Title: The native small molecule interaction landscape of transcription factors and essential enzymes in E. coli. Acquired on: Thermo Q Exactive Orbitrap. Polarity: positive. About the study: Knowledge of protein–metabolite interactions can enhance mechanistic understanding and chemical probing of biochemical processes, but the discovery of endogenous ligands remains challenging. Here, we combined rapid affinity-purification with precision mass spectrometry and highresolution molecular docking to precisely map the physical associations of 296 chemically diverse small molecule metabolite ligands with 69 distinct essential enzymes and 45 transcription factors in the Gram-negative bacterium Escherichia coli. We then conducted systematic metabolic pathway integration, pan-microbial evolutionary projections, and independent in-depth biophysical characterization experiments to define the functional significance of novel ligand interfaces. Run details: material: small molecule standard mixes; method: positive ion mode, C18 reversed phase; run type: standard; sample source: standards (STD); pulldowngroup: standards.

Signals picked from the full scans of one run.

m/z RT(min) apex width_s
312.015 1.83 1.1e5 4
313.023 1.83 1.1e5 5
297.041 1.83 1.0e5 5
288.979 1.83 9.7e4 5
359.011 1.83 9.7e4 5
263.003 1.83 9.6e4 6
292.975 1.83 9.3e4 13
400.997 1.83 8.9e4 4
458.936 1.83 8.6e4 6
322.886 1.83 7.2e4 6
416.899 1.83 6.8e4 4
348.982 1.83 5.7e4 4
242.994 1.83 5.4e4 5
275.020 1.83 4.5e4 6
260.021 1.83 4.3e4 4
256.907 1.83 3.0e4 72
277.020 1.83 2.8e4 4
166.967 1.83 2.4e4 17
410.911 1.85 3.6e4 13
351.970 1.87 1.5e5 4
375.943 1.87 9.0e4 4
252.045 1.87 7.2e4 4
322.001 1.87 4.1e4 5
162.055 1.87 3.5e4 6
304.904 1.87 3.0e4 23
263.866 1.87 2.3e4 16
248.001 1.89 2.5e5 5
312.066 1.89 2.2e5 5
276.018 1.89 2.1e5 5
437.043 1.89 2.1e5 4
294.055 1.89 2.0e5 4
281.962 1.89 1.1e5 4
234.034 1.89 1.1e5 4
369.980 1.89 1.1e5 4
479.890 1.89 1.0e5 4
263.996 1.89 9.5e4 4
191.058 1.89 9.0e4 4
245.985 1.89 8.9e4 4
266.060 1.89 8.9e4 4
429.948 1.89 8.8e4 5
379.965 1.89 8.0e4 4
342.010 1.89 7.7e4 4
389.920 1.89 7.3e4 4
265.996 1.89 7.2e4 4
224.050 1.89 7.1e4 4
298.087 1.89 7.0e4 4
383.996 1.89 6.9e4 4
219.990 1.89 6.8e4 4
206.039 1.89 6.8e4 4
280.040 1.89 6.5e4 4
469.929 1.89 6.5e4 4
397.975 1.89 6.3e4 4
270.055 1.89 5.7e4 4
407.931 1.89 5.3e4 4
323.999 1.89 5.3e4 4
236.001 1.89 4.3e4 4
279.891 1.89 2.4e4 27
178.893 1.92 2.3e4 5
211.907 1.94 3.2e4 66
265.967 1.94 3.0e4 84
220.906 1.94 2.8e4 46
252.893 1.96 4.4e4 125
342.819 1.96 3.6e4 82
224.899 1.96 3.1e4 50
480.768 1.96 2.8e4 6
391.825 1.96 2.7e4 14
302.820 1.96 2.6e4 15
269.248 1.96 2.3e4 6
195.896 1.96 2.3e4 4
227.176 1.96 2.2e4 5
336.837 1.96 2.1e4 4
314.848 1.98 2.3e4 4
306.920 1.99 2.4e4 5
268.009 2.03 3.0e5 5
367.965 2.03 2.5e5 5
339.970 2.03 2.3e5 5
236.023 2.03 1.9e5 5
413.043 2.03 1.9e5 4
467.890 2.03 1.0e5 5
236.001 2.03 9.2e4 5
300.048 2.03 8.6e4 5
210.071 2.03 8.1e4 4
224.050 2.03 7.5e4 5
222.022 2.03 6.9e4 4
387.897 2.03 6.8e4 4
251.996 2.03 6.7e4 5
208.006 2.03 6.4e4 4
451.845 2.03 6.1e4 4
283.014 2.03 5.9e4 4
269.962 2.03 5.7e4 4
206.039 2.03 5.4e4 4
353.985 2.03 5.3e4 4
238.462 2.03 5.1e4 4
300.012 2.03 4.5e4 4
395.959 2.03 4.5e4 4
307.914 2.03 2.4e4 14
231.040 2.03 2.3e4 19
196.055 2.05 2.5e5 5
311.999 2.05 1.8e5 5
268.040 2.05 1.8e5 5
